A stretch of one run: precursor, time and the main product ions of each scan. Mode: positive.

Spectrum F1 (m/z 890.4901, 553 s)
890.4954 = 777
674.3929 = 424
673.3899 = 1000
660.3787 = 312
659.3742 = 860
656.3832 = 276
655.3798 = 800
641.3651 = 736
466.2339 = 287
462.2390 = 476
448.2220 = 585
443.2873 = 299
434.2436 = 370
420.2274 = 465
315.1699 = 852
312.1916 = 670
301.1546 = 997
232.1326 = 286
218.1175 = 287
213.1232 = 868
185.1280 = 889
120.0799 = 985

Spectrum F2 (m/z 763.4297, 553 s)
664.3691 = 244
565.3017 = 433
546.3286 = 438
466.2335 = 404
463.2905 = 195
448.2221 = 506
420.2277 = 220
319.1649 = 325
301.1538 = 670
247.1445 = 275
218.1173 = 225
217.1549 = 270
190.1224 = 223
177.1122 = 402
166.0900 = 252
146.0930 = 195
144.0767 = 210
133.0851 = 1000
124.0794 = 372
120.0797 = 465
117.0894 = 220
102.0663 = 586

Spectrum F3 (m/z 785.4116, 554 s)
785.4170 = 1000
686.3522 = 92
587.2823 = 40
485.2738 = 32
232.1283 = 50
221.1381 = 55
210.1170 = 52
188.1030 = 53
177.1126 = 176
166.0911 = 112
157.1223 = 67
146.0928 = 90
144.0765 = 105
134.0873 = 32
133.0854 = 436
131.0694 = 32
124.0796 = 196
117.0903 = 73
115.0740 = 38
113.0587 = 38
102.0665 = 151
99.0796 = 117

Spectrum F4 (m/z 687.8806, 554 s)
687.8809 = 161
384.2490 = 140
267.1704 = 99
265.1638 = 78
232.1292 = 93
221.1386 = 213
210.1157 = 121
199.1254 = 131
190.1201 = 72
188.1026 = 121
177.1123 = 503
168.1065 = 164
166.0901 = 185
157.1224 = 172
155.0988 = 202
146.0930 = 268
144.0760 = 173
133.0853 = 1000
124.0799 = 463
117.0902 = 208
102.0663 = 405
99.0796 = 205

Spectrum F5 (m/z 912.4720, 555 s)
912.4766 = 1000
813.4065 = 63
799.3943 = 37
232.1301 = 38
221.1383 = 39
210.1152 = 35
188.1028 = 67
177.1131 = 105
175.0963 = 24
168.1059 = 19
166.0890 = 48
157.1219 = 55
155.0977 = 21
146.0958 = 36
144.0758 = 37
133.0848 = 222
131.0683 = 30
124.0795 = 51
117.0894 = 66
115.0752 = 40
102.0662 = 74
99.0795 = 49

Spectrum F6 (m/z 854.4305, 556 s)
854.4371 = 1000
657.3923 = 116
310.2110 = 126
301.1541 = 120
299.1404 = 107
285.1255 = 158
197.1281 = 209
177.1126 = 346
175.0971 = 123
169.1340 = 151
168.1064 = 145
166.0902 = 230
155.0994 = 106
146.0937 = 150
144.0759 = 163
133.0852 = 748
131.0681 = 106
124.0797 = 275
117.0898 = 271
115.0741 = 125
102.0663 = 287
99.0783 = 247

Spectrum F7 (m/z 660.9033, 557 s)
483.3170 = 298
371.2357 = 180
370.2333 = 801
342.2383 = 269
329.1822 = 157
271.1654 = 272
253.1541 = 486
221.1385 = 241
199.1252 = 138
188.1028 = 162
177.1121 = 546
168.1067 = 142
166.0901 = 200
155.0987 = 206
146.0931 = 362
144.0759 = 222
133.0852 = 1000
129.1015 = 140
124.0800 = 551
117.0900 = 286
102.0662 = 394
99.0791 = 147

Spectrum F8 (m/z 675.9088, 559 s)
671.9008 = 180
577.3364 = 161
501.2726 = 234
384.2495 = 284
371.2371 = 232
370.2332 = 1000
342.2384 = 362
329.1819 = 135
271.1652 = 510
267.1700 = 201
254.1567 = 144
253.1548 = 979
200.1281 = 210
182.1172 = 169
177.1122 = 316
168.1068 = 135
146.0934 = 209
143.1170 = 230
133.0853 = 568
124.0797 = 271
117.0900 = 182
102.0662 = 236

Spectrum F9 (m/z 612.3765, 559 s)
505.8152 = 161
483.3182 = 251
370.2336 = 507
342.2384 = 206
253.1548 = 262
232.1294 = 203
221.1382 = 172
214.1434 = 228
199.1241 = 122
188.1034 = 124
186.1489 = 149
177.1124 = 539
168.1060 = 169
166.0894 = 164
155.0987 = 236
146.0934 = 369
144.0763 = 182
133.0853 = 1000
129.1012 = 238
124.0798 = 604
117.0903 = 213
102.0663 = 580

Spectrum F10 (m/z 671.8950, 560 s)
671.8997 = 425
577.3361 = 122
569.3477 = 133
483.3178 = 271
384.2487 = 282
371.2350 = 128
370.2331 = 1000
342.2378 = 240
271.1653 = 586
267.1697 = 198
254.1554 = 127
253.1542 = 879
200.1280 = 195
182.1173 = 160
177.1119 = 252
155.0987 = 122
146.0929 = 176
143.1177 = 233
133.0853 = 487
124.0798 = 321
117.0904 = 155
102.0662 = 352

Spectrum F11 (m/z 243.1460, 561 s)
241.0971 = 210
233.0490 = 234
227.2171 = 314
226.2180 = 266
170.0914 = 202
163.9820 = 194
155.0848 = 194
154.9408 = 218
154.0715 = 589
153.8932 = 226
150.9495 = 250
150.0473 = 210
148.9657 = 202
140.0491 = 218
120.0791 = 1000
110.0039 = 185
105.0728 = 274
104.0524 = 266
103.0523 = 194
98.9733 = 234
98.0598 = 807
95.0863 = 347

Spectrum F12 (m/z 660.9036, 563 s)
660.9103 = 127
561.3505 = 161
554.3421 = 98
484.3212 = 107
483.3168 = 422
371.2363 = 186
370.2335 = 1000
342.2380 = 293
329.1819 = 180
271.1651 = 361
253.1546 = 646
214.1441 = 107
200.1278 = 126
182.1170 = 108
177.1120 = 193
146.0931 = 161
143.1171 = 101
133.0853 = 358
129.1012 = 102
124.0799 = 212
117.0902 = 130
102.0663 = 196

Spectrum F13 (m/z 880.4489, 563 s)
880.4539 = 1000
782.3912 = 14
781.3890 = 29
768.3752 = 10
767.3745 = 26
735.3831 = 9
682.3226 = 6
581.3163 = 5
580.3168 = 11
449.2733 = 18
426.1808 = 14
188.1005 = 7
177.1121 = 14
146.0935 = 8
144.0765 = 10
133.0849 = 31
124.0800 = 11
117.0889 = 7
102.0660 = 12

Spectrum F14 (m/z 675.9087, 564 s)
672.3995 = 263
671.9001 = 249
569.3492 = 176
497.3325 = 235
384.2494 = 504
370.2333 = 541
356.2534 = 168
342.2369 = 189
285.1809 = 211
267.1701 = 397
253.1541 = 336
221.1381 = 239
214.1437 = 260
199.1248 = 174
177.1121 = 472
168.1067 = 225
155.0986 = 174
146.0923 = 257
133.0852 = 1000
124.0797 = 544
117.0898 = 335
102.0660 = 408

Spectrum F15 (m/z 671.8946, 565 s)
671.9003 = 389
565.3339 = 150
497.3321 = 148
483.3176 = 303
384.2497 = 367
370.2328 = 634
342.2379 = 251
285.1809 = 147
271.1645 = 235
267.1708 = 226
253.1545 = 408
221.1377 = 199
214.1442 = 245
177.1121 = 450
155.0994 = 154
146.0935 = 337
144.0759 = 189
133.0853 = 1000
129.1018 = 149
124.0798 = 415
117.0902 = 333
102.0664 = 419

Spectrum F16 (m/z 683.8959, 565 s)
683.8982 = 515
680.8860 = 345
680.3854 = 519
679.8830 = 674
577.3338 = 329
398.2643 = 589
384.2493 = 517
370.2700 = 234
329.1814 = 285
285.1810 = 425
267.1699 = 974
253.1537 = 234
221.1383 = 252
214.1436 = 311
196.1322 = 220
177.1119 = 552
168.1071 = 206
146.0927 = 401
133.0856 = 1000
124.0799 = 550
117.0899 = 474
102.0664 = 557

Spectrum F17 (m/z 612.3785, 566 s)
505.8149 = 220
483.3164 = 391
371.2355 = 151
370.2334 = 811
342.2381 = 373
271.1654 = 163
253.1543 = 445
232.1287 = 274
221.1380 = 140
214.1443 = 395
188.1032 = 138
186.1488 = 153
177.1121 = 442
168.1066 = 198
166.0900 = 206
155.0985 = 154
146.0932 = 335
133.0852 = 1000
129.1019 = 285
124.0802 = 543
117.0898 = 293
102.0662 = 580

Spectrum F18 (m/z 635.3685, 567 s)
631.3556 = 140
398.2651 = 109
384.2494 = 134
285.1806 = 183
267.1694 = 525
232.1297 = 237
214.1437 = 140
196.1332 = 278
177.1118 = 467
168.1063 = 160
166.0890 = 112
157.1233 = 107
155.0979 = 158
146.0931 = 317
144.0765 = 151
133.0852 = 1000
131.0697 = 111
124.0798 = 653
117.0899 = 260
115.0739 = 116
102.0664 = 798
99.0791 = 118

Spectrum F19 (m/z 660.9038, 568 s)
660.9100 = 174
651.9048 = 102
561.3499 = 134
554.8431 = 119
554.3421 = 157
484.3205 = 151
483.3171 = 503
371.2359 = 180
370.2332 = 1000
342.2383 = 338
329.1821 = 160
271.1649 = 304
253.1546 = 525
214.1438 = 177
186.1485 = 99
177.1122 = 234
155.0985 = 104
146.0931 = 112
133.0852 = 387
129.1014 = 167
124.0794 = 231
102.0662 = 183

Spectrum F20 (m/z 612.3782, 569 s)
505.8159 = 141
483.3163 = 242
370.2332 = 632
342.2384 = 257
271.1652 = 139
253.1544 = 253
232.1295 = 204
221.1384 = 175
214.1437 = 227
186.1488 = 163
177.1123 = 485
168.1071 = 137
166.0900 = 158
155.0983 = 209
146.0932 = 370
144.0765 = 180
133.0851 = 1000
129.1018 = 165
124.0799 = 621
117.0902 = 214
102.0664 = 542
99.0790 = 163

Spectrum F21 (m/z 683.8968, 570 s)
683.8973 = 135
680.3847 = 164
679.8845 = 188
398.2627 = 93
384.2484 = 223
356.2547 = 90
285.1808 = 138
267.1705 = 279
221.1384 = 200
188.1031 = 140
177.1122 = 486
168.1069 = 146
166.0899 = 217
157.1223 = 173
155.0980 = 155
146.0932 = 305
144.0760 = 162
133.0853 = 1000
124.0800 = 443
117.0898 = 218
102.0665 = 426
99.0793 = 223

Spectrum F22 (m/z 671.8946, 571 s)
671.9006 = 112
384.2505 = 185
370.2331 = 138
267.1700 = 145
253.1538 = 108
221.1388 = 194
210.1160 = 102
199.1251 = 129
188.1029 = 145
177.1122 = 506
168.1070 = 175
166.0903 = 175
157.1224 = 140
155.0984 = 216
146.0929 = 322
144.0761 = 172
133.0853 = 1000
131.0699 = 97
124.0800 = 473
117.0902 = 245
102.0663 = 433
99.0791 = 151

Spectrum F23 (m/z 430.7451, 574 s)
420.2289 = 118
418.2329 = 69
401.2543 = 75
330.1809 = 75
319.1649 = 91
314.2071 = 65
302.1855 = 79
302.1579 = 165
301.1546 = 926
296.1975 = 76
231.1125 = 81
218.1175 = 334
217.1548 = 298
199.1438 = 90
197.1285 = 164
191.1256 = 111
190.1227 = 1000
183.1123 = 78
171.1494 = 65
169.1337 = 262
121.0831 = 93
120.0799 = 929

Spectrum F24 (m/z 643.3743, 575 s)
640.3965 = 107
639.3931 = 122
625.3669 = 165
427.2317 = 126
399.2539 = 89
330.1771 = 177
302.1838 = 204
219.1182 = 115
199.1245 = 130
177.1132 = 544
169.1349 = 153
168.1070 = 223
155.0988 = 231
151.0834 = 95
146.0933 = 120
144.0767 = 161
133.0851 = 1000
124.0796 = 691
117.0916 = 157
113.0584 = 82
102.0663 = 876
99.0802 = 87

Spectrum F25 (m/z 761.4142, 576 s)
759.4445 = 291
758.4433 = 272
463.2498 = 256
450.2196 = 384
449.7253 = 909
413.2742 = 641
385.1715 = 391
377.1836 = 266
296.1957 = 337
217.1560 = 269
199.1266 = 244
197.1291 = 609
190.1213 = 216
177.1127 = 609
169.1324 = 1000
168.1070 = 450
155.0985 = 475
146.0927 = 253
133.0844 = 584
124.0792 = 725
117.0895 = 663
102.0660 = 606

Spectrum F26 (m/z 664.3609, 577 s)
483.3175 = 105
371.2357 = 117
370.2334 = 485
342.2393 = 210
329.1824 = 324
272.1682 = 95
271.1648 = 389
258.1445 = 118
254.1582 = 161
253.1541 = 1000
200.1284 = 167
187.1079 = 368
182.1172 = 658
177.1111 = 81
172.1333 = 165
171.1128 = 110
143.1171 = 269
143.0804 = 140
133.0851 = 208
129.1019 = 85
124.0791 = 147
102.0659 = 123

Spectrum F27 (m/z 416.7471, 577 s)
355.2670 = 68
354.2648 = 256
337.2536 = 77
336.2537 = 242
290.2511 = 33
289.2594 = 42
182.0509 = 73
166.0532 = 352
157.0695 = 39
149.0244 = 137
144.0660 = 94
135.0817 = 74
133.0618 = 61
128.0336 = 45
120.0884 = 125
119.0844 = 1000
109.1007 = 76
107.0850 = 56
102.0541 = 88
100.0400 = 45
98.0613 = 38
95.0836 = 68

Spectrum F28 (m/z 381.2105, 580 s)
379.2662 = 44
378.2652 = 86
361.2554 = 65
360.2538 = 211
333.2589 = 27
332.2590 = 70
314.2487 = 58
229.1601 = 20
211.1475 = 46
145.1012 = 22
143.0852 = 26
133.1039 = 71
132.1012 = 1000
131.0849 = 172
130.0857 = 38
129.0699 = 29
118.0724 = 22
117.0688 = 62
105.0686 = 32
97.1007 = 25

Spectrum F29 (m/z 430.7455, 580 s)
420.2291 = 111
401.2539 = 106
332.1840 = 85
330.1808 = 118
319.1647 = 75
302.1868 = 70
302.1588 = 220
301.1543 = 888
296.1970 = 97
272.1970 = 71
254.1859 = 69
231.1127 = 103
219.1205 = 92
218.1171 = 390
217.1545 = 338
197.1283 = 157
191.1252 = 211
190.1223 = 1000
183.1122 = 95
169.1334 = 299
121.0826 = 100
120.0798 = 872

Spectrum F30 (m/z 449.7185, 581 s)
449.7223 = 879
401.2418 = 69
400.6905 = 302
400.1884 = 1000
377.7027 = 72
377.1864 = 292
351.1552 = 76
350.6566 = 296
341.1578 = 71
328.1559 = 92
327.6527 = 86
319.1608 = 89
311.2583 = 309
301.1549 = 81
257.1927 = 72
242.1254 = 67
218.1169 = 74
215.7865 = 89
200.0042 = 91
190.1197 = 262
133.0850 = 188
104.0519 = 126

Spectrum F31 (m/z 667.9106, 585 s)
483.3159 = 133
384.2488 = 161
370.2337 = 281
271.1651 = 151
267.1699 = 124
253.1548 = 208
221.1384 = 205
199.1257 = 117
188.1025 = 155
177.1119 = 516
168.1069 = 157
166.0900 = 205
157.1223 = 150
155.0986 = 167
146.0934 = 273
144.0762 = 240
143.1175 = 98
133.0851 = 1000
124.0800 = 511
117.0902 = 265
102.0663 = 458
99.0797 = 178

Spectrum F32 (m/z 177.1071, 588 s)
164.1109 = 104
162.9458 = 113
159.0673 = 613
158.0615 = 113
150.1000 = 146
145.0455 = 123
144.0443 = 1000
136.0208 = 123
134.9545 = 179
133.0737 = 132
132.0437 = 123
130.0635 = 490
129.0658 = 288
128.0596 = 165
122.0838 = 113
120.0799 = 123
118.0810 = 127
117.0551 = 311
116.0491 = 165
116.0053 = 127
102.8919 = 99
101.0016 = 368

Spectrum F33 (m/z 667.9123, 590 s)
561.3491 = 152
497.3332 = 228
384.2490 = 444
370.2329 = 182
356.2544 = 180
285.1807 = 186
267.1704 = 327
253.1552 = 115
221.1383 = 177
214.1437 = 131
199.1249 = 112
188.1029 = 113
177.1120 = 446
168.1067 = 170
166.0896 = 184
155.0981 = 202
146.0932 = 329
144.0759 = 124
133.0850 = 1000
124.0799 = 569
117.0902 = 271
102.0663 = 471

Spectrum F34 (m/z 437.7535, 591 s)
420.2279 = 59
319.1639 = 57
302.1854 = 77
302.1575 = 103
301.1544 = 624
231.1701 = 83
231.1126 = 90
221.1285 = 73
218.1171 = 164
217.1541 = 106
203.1178 = 64
197.1292 = 75
191.1259 = 60
190.1224 = 520
185.1649 = 73
183.1490 = 98
183.1125 = 151
171.1490 = 50
169.1335 = 176
138.0905 = 62
121.0832 = 93
120.0798 = 1000

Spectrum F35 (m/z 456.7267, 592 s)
456.7314 = 1000
408.7037 = 24
408.1969 = 77
407.6988 = 302
407.1982 = 510
400.6913 = 89
400.1908 = 175
385.1980 = 28
384.6963 = 59
384.1928 = 196
377.1906 = 26
358.1670 = 23
357.6625 = 57
351.1572 = 39
350.6548 = 50
348.1641 = 26
343.6651 = 22
337.1573 = 19
336.6570 = 31
335.1606 = 28
334.6606 = 34
327.6518 = 38

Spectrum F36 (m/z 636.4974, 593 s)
243.1817 = 55
232.1272 = 41
221.1385 = 71
199.1260 = 53
190.1205 = 74
177.1123 = 294
168.1071 = 91
166.0901 = 77
157.1212 = 47
155.0984 = 156
146.0933 = 254
144.0763 = 107
134.0891 = 64
133.0856 = 1000
131.0701 = 89
129.1001 = 126
124.0800 = 545
117.0902 = 189
115.0742 = 80
113.0589 = 50
102.0667 = 677
99.0786 = 70

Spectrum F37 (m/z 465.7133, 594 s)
465.7154 = 248
441.7161 = 211
394.1782 = 407
393.6820 = 369
393.1805 = 875
392.6820 = 520
392.1790 = 777
387.1717 = 267
386.6756 = 224
386.1726 = 1000
385.1747 = 678
343.1487 = 237
337.1408 = 332
336.1420 = 273
295.1081 = 274
288.1039 = 268
287.1057 = 376
286.1040 = 507
239.0815 = 195
238.0802 = 406
190.1230 = 385
132.0998 = 191

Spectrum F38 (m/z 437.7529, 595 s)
420.2266 = 89
416.2444 = 75
315.1701 = 232
302.1573 = 138
301.1545 = 692
296.1974 = 72
232.1328 = 91
231.1696 = 167
231.1132 = 79
218.1178 = 302
217.1543 = 138
204.1381 = 290
199.1435 = 93
197.1284 = 185
191.1258 = 105
190.1224 = 751
182.0479 = 595
171.1482 = 77
169.1336 = 249
136.0419 = 111
121.0834 = 71
120.0799 = 1000

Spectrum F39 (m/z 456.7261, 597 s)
456.7320 = 1000
409.6952 = 21
408.2005 = 51
407.6976 = 212
407.1964 = 541
400.6902 = 102
400.1889 = 114
385.1977 = 30
384.6951 = 77
384.1940 = 128
377.1848 = 56
358.6671 = 25
358.1624 = 46
357.6627 = 99
350.6578 = 28
343.6642 = 34
341.1672 = 21
334.6586 = 27
327.6539 = 21
133.0862 = 36
124.0796 = 25
102.0666 = 48

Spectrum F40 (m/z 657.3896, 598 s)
370.2333 = 172
271.1650 = 77
253.1544 = 152
221.1381 = 84
210.1160 = 65
188.1037 = 104
177.1124 = 411
168.1064 = 161
166.0899 = 162
157.1219 = 76
155.0984 = 158
146.0931 = 337
144.0759 = 214
134.0889 = 77
133.0851 = 1000
131.0700 = 95
124.0796 = 633
117.0899 = 258
115.0751 = 79
113.0584 = 55
102.0661 = 574
99.0790 = 133

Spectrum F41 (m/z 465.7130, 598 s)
441.7101 = 110
394.6797 = 160
394.1805 = 367
393.6805 = 407
393.1805 = 1000
392.6817 = 339
392.1802 = 782
391.6810 = 116
386.6751 = 151
386.1682 = 141
385.1713 = 108
352.6514 = 102
344.1471 = 313
343.1470 = 434
295.1153 = 107
294.1111 = 187
293.1130 = 233
246.0868 = 148
245.0878 = 164
204.1388 = 175
133.0863 = 152
120.0794 = 102

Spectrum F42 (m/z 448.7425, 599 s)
448.7430 = 199
401.1945 = 162
384.1863 = 215
377.2022 = 327
376.7038 = 223
376.2040 = 678
375.6862 = 231
375.1848 = 378
367.2020 = 183
336.1815 = 178
335.6721 = 181
327.6706 = 202
327.6536 = 282
327.1717 = 372
326.6705 = 465
325.6510 = 277
205.1424 = 152
204.1377 = 1000
181.0265 = 152
120.0804 = 399
114.0911 = 176
95.0837 = 231

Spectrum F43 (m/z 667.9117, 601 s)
667.9199 = 131
561.3505 = 177
497.3324 = 316
385.2523 = 149
384.2492 = 735
356.2532 = 199
329.1825 = 130
285.1806 = 316
267.1702 = 686
221.1382 = 155
214.1432 = 148
177.1122 = 536
168.1065 = 141
166.0899 = 161
155.0984 = 212
146.0930 = 371
144.0758 = 177
143.1170 = 148
133.0852 = 1000
124.0799 = 466
117.0901 = 259
102.0661 = 508

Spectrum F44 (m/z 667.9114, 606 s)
667.9169 = 236
561.3506 = 241
497.3336 = 663
385.2523 = 213
384.2494 = 1000
370.2336 = 564
356.2539 = 344
342.2384 = 199
329.1823 = 212
285.1804 = 447
271.1653 = 321
267.1706 = 811
253.1544 = 597
221.1384 = 203
177.1120 = 461
155.0985 = 189
146.0933 = 349
143.1172 = 223
133.0850 = 865
124.0799 = 471
117.0900 = 266
102.0663 = 478

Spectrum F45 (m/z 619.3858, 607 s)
513.3258 = 124
512.8239 = 287
497.3333 = 355
385.2518 = 206
384.2492 = 1000
356.2538 = 287
285.1806 = 495
268.1728 = 144
267.1703 = 930
232.1297 = 232
221.1385 = 155
214.1440 = 261
196.1325 = 165
186.1490 = 143
177.1119 = 306
155.0981 = 154
146.0928 = 266
143.1172 = 182
133.0853 = 649
124.0797 = 494
117.0902 = 150
102.0664 = 342

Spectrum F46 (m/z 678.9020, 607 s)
678.9060 = 213
497.3337 = 91
384.2483 = 161
370.2330 = 89
267.1702 = 142
265.1647 = 95
253.1541 = 105
243.1511 = 98
221.1383 = 157
199.1257 = 123
190.1199 = 108
177.1120 = 510
168.1070 = 240
166.0898 = 170
155.0986 = 217
146.0932 = 381
144.0765 = 177
133.0853 = 1000
124.0796 = 596
117.0901 = 252
102.0664 = 542
99.0791 = 90

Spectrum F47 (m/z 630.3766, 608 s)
384.2495 = 60
267.1705 = 145
232.1288 = 68
221.1393 = 99
210.1163 = 61
199.1263 = 62
196.1328 = 92
188.1030 = 66
177.1123 = 336
168.1063 = 82
166.0901 = 132
155.0983 = 154
146.0932 = 317
144.0764 = 162
143.1165 = 73
133.0852 = 1000
131.0704 = 63
124.0797 = 688
117.0903 = 195
115.0743 = 118
102.0661 = 671
99.0788 = 83

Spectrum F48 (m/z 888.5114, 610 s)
888.5158 = 439
672.4139 = 335
671.4113 = 927
654.4046 = 201
653.4011 = 615
466.2330 = 236
448.2225 = 601
441.3065 = 295
421.2312 = 162
420.2275 = 523
319.1654 = 253
310.2128 = 280
302.1576 = 201
301.1543 = 1000
218.1174 = 210
211.1442 = 347
197.1278 = 201
190.1221 = 171
183.1488 = 419
169.1335 = 237
133.0850 = 318
120.0800 = 507

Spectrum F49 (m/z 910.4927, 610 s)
910.4963 = 1000
797.4166 = 44
616.3533 = 34
615.8566 = 71
615.3571 = 116
614.8583 = 150
614.3553 = 192
613.8572 = 78
613.3545 = 87
608.3751 = 31
586.3948 = 23
261.1579 = 27
221.1378 = 22
213.1596 = 22
177.1119 = 67
166.0901 = 31
146.0934 = 40
144.0767 = 34
133.0850 = 136
124.0798 = 66
117.0899 = 35
102.0664 = 46

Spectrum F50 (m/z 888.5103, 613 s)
888.5154 = 665
672.4139 = 378
671.4103 = 1000
657.3959 = 441
654.4033 = 256
653.4003 = 706
639.3847 = 361
462.2386 = 318
448.2220 = 673
441.3067 = 294
434.2432 = 282
420.2274 = 514
319.1646 = 252
315.1700 = 657
310.2122 = 504
301.1544 = 989
211.1440 = 386
197.1282 = 264
183.1490 = 529
169.1333 = 363
133.0849 = 408
120.0797 = 751

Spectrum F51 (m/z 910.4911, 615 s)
910.4962 = 1000
812.4344 = 11
811.4321 = 23
798.4222 = 11
797.4149 = 24
596.3417 = 12
463.7369 = 10
456.2267 = 9
449.2714 = 11
221.1386 = 9
188.1030 = 8
177.1123 = 31
168.1077 = 8
166.0904 = 17
146.0929 = 13
144.0754 = 8
133.0852 = 53
124.0804 = 20
117.0902 = 20
115.0748 = 8
102.0664 = 22
99.0784 = 8

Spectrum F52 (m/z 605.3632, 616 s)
603.4064 = 41
580.3802 = 117
221.1378 = 88
210.1166 = 48
199.1253 = 44
188.1023 = 56
177.1123 = 370
168.1065 = 122
166.0896 = 139
157.1217 = 55
155.0982 = 159
146.0930 = 254
144.0762 = 192
134.0883 = 87
133.0852 = 1000
124.0799 = 610
117.0903 = 231
115.0745 = 71
113.0577 = 53
111.0715 = 44
102.0662 = 665
99.0793 = 109

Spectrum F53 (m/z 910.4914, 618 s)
910.4963 = 1000
812.4341 = 15
811.4319 = 23
797.4193 = 18
596.3412 = 13
456.2247 = 11
449.2724 = 17
232.1318 = 10
221.1383 = 17
177.1122 = 49
168.1062 = 16
166.0885 = 18
146.0937 = 24
144.0764 = 18
134.0888 = 11
133.0856 = 120
124.0802 = 38
117.0900 = 47
115.0744 = 23
113.0587 = 13
102.0663 = 49
99.0791 = 19

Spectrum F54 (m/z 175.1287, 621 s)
159.0663 = 593
158.0972 = 126
150.9545 = 115
149.0374 = 148
145.0751 = 148
145.0466 = 143
144.0432 = 1000
133.9764 = 137
132.0785 = 198
131.0728 = 313
130.0650 = 637
129.0687 = 225
128.9493 = 148
128.0617 = 253
118.9827 = 126
117.0584 = 115
116.0522 = 137
115.9630 = 115
114.0254 = 170
110.0596 = 132
103.0516 = 159
98.9834 = 165

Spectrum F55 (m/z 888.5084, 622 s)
888.5170 = 127
657.3952 = 185
462.2392 = 135
434.2411 = 93
315.1695 = 188
232.1296 = 105
221.1380 = 147
188.1043 = 210
177.1117 = 426
169.1329 = 106
168.1077 = 105
166.0899 = 163
155.0999 = 99
146.0934 = 224
144.0761 = 229
133.0852 = 1000
124.0799 = 358
120.0802 = 113
117.0899 = 371
115.0744 = 181
113.0586 = 93
102.0663 = 392

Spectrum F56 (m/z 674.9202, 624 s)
265.1644 = 66
243.1510 = 72
232.1285 = 64
221.1381 = 208
210.1167 = 67
199.1252 = 116
190.1198 = 76
188.1036 = 131
177.1118 = 492
175.0963 = 60
168.1068 = 161
166.0899 = 154
155.0984 = 194
146.0932 = 347
144.0766 = 146
133.0852 = 1000
131.0698 = 59
124.0800 = 541
117.0901 = 217
115.0740 = 81
102.0664 = 508
99.0794 = 75

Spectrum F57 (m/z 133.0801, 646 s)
125.0178 = 222
121.0883 = 1000
120.0842 = 500
117.9684 = 278
117.0535 = 500
105.0429 = 694
103.0529 = 694

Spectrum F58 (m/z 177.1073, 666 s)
175.0960 = 160
164.0618 = 116
161.1194 = 110
161.1015 = 122
158.0615 = 77
152.0908 = 88
144.0809 = 122
144.0458 = 332
136.9194 = 122
135.0907 = 249
134.9562 = 99
133.9287 = 83
132.9325 = 88
130.0654 = 116
128.0456 = 166
117.9499 = 122
117.0709 = 99
116.0482 = 144
109.0766 = 160
107.0485 = 1000
105.0706 = 138
103.0526 = 232

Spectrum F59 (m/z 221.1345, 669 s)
210.1848 = 485
189.0735 = 515
183.9206 = 485
178.1233 = 485
170.9479 = 515
154.9438 = 515
149.0245 = 576
146.9298 = 606
146.0797 = 576
144.9573 = 667
142.9895 = 485
139.1255 = 485
134.9562 = 1000
134.0824 = 606
132.9362 = 849
119.9305 = 576
105.0678 = 788
105.0434 = 939
103.0530 = 818
97.9443 = 545
96.0499 = 758
95.0460 = 455

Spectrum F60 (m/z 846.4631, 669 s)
232.1297 = 60
221.1384 = 102
210.1159 = 79
190.1202 = 62
188.1029 = 118
177.1120 = 361
175.1330 = 56
168.1071 = 106
166.0899 = 172
155.0986 = 111
146.0934 = 207
144.0764 = 191
134.0884 = 53
133.0853 = 1000
131.0699 = 72
124.0797 = 403
117.0900 = 284
115.0744 = 148
113.0588 = 79
108.0847 = 75
102.0663 = 435
99.0793 = 133

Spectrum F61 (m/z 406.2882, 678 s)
406.2919 = 1000
398.2543 = 9
380.2514 = 12
355.2415 = 10
341.2872 = 16
340.2855 = 52
294.2791 = 13
294.2133 = 16
293.2087 = 179
264.2680 = 9
188.0027 = 9
187.1141 = 10
168.0496 = 11
167.0576 = 8
166.0533 = 74
154.0854 = 15
149.0236 = 21
136.9965 = 10
113.1054 = 9
108.0794 = 12
107.0838 = 8
95.0837 = 16

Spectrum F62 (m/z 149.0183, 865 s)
149.0219 = 370
145.0813 = 99
138.0031 = 83
136.1058 = 215
135.1037 = 1000
134.1329 = 116
134.0939 = 315
133.9586 = 215
131.9607 = 133
130.0659 = 66
121.0305 = 110
120.0795 = 221
118.0628 = 66
116.9682 = 116
109.0817 = 155
108.0798 = 99
103.9544 = 83
103.0526 = 437
98.0716 = 122
97.0745 = 177
95.0603 = 116

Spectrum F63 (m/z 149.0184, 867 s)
136.1053 = 133
135.1046 = 1000
134.0951 = 481
133.9591 = 77
133.0504 = 73
132.0789 = 129
131.9636 = 43
131.0473 = 120
123.9620 = 69
121.9602 = 155
121.0377 = 253
106.0617 = 146
105.0643 = 103
105.0450 = 142
104.0501 = 52
97.0792 = 52
96.0781 = 133
95.0472 = 137

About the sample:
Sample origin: Photorhabdus or Xenorhabdus
MS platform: impact
Study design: A screen of 114 Photorhabdus and Xenorhabdus strains from Thailand, each extracted with methanol after growth in two different media. The aim is to profile the secondary metabolites of the strains.
Preparation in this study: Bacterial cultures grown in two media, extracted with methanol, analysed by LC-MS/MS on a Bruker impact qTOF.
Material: bacterial culture extract
Method: Bruker impact qTOF LC-MS/MS
Extract: methanol
Title: PhotoXeno Thai screen
